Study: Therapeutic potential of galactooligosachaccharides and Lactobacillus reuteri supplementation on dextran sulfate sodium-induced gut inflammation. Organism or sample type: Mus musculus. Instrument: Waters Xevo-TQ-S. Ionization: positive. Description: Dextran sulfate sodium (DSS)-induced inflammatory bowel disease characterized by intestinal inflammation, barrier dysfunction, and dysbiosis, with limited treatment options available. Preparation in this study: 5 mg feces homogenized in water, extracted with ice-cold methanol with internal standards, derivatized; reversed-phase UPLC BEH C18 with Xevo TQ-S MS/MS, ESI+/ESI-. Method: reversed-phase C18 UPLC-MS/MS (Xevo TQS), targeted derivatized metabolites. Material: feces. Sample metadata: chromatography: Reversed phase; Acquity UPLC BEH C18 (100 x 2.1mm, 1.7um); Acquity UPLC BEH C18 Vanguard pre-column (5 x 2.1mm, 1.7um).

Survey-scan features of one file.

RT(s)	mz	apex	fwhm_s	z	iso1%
97	273.000	7.1e3	1	-	-
99	121.900	1.4e6	2	-	-
101	276.100	2.1e4	3	-	-
103	267.100	1.4e6	6	-	-
107	272.000	5.2e3	3	-	-
107	273.000	5.5e3	2	-	-
111	272.000	4.8e3	3	-	-
114	267.000	2.0e6	12	-	-
116	121.900	4.7e3	2	-	-
120	272.000	1.8e4	4	-	-
123	121.900	9.3e3	1	-	-
123	276.100	8.1e5	9	-	-
129	272.000	7.0e3	5	-	-
132	273.000	1.0e4	2	-	-
139	121.900	7.8e3	2	-	-
